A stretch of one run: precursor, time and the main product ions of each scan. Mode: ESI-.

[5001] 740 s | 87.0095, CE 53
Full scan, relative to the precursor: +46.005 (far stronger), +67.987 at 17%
87.0094	100
65.5970	48
69.1294	41
61.2688	40
74.9819	39
78.3844	38
50.4198	38
54.7529	37
74.2334	36
82.5435	36
52.4921	35

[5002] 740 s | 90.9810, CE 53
62.8400	100
52.6523	97
84.6997	92
59.1608	91
53.1177	90
67.8426	83
73.6496	80

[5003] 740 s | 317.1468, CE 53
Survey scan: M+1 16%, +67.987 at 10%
88.0414	100
101.0726	44
273.1201	42
140.0847	30

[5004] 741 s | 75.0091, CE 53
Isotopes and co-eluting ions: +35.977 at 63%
75.0091	100
65.7810	7
50.2684	7

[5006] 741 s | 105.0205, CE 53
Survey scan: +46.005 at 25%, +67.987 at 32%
59.0137	100
105.0204	30
78.4461	12
64.0030	12
74.2352	12
57.1913	12

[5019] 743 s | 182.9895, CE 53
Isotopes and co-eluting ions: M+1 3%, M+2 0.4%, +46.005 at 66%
68.9958	100
112.9871	28

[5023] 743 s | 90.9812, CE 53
86.0236	100
85.2856	88
62.3894	81

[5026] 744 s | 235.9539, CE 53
61.9883	100
91.9907	6
118.7495	6
69.5104	6
106.7646	5
53.2482	4
56.4137	4
51.2571	4
60.1780	4

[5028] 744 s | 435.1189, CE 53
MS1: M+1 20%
91.9907	100
128.0366	33
409.3480	29
85.0718	24
55.9378	23

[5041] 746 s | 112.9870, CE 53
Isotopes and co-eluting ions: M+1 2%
68.9959	100
112.9871	4

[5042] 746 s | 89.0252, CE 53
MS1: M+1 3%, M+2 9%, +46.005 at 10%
89.0252	100
71.0141	5
57.2417	2

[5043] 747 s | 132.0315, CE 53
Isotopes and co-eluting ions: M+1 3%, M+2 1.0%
88.0410	100
132.0316	48
115.0051	23
71.0141	23
91.9917	11

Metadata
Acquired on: Thermo Q Exactive Orbitrap
Study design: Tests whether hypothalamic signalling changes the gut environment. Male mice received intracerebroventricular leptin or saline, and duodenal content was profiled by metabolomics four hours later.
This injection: run type: pooled QC; material: Duodenum; chromatography: HILIC; Merck SeQuant ZIC-HILIC (150 x 2.1 mm, 5 µm)
Data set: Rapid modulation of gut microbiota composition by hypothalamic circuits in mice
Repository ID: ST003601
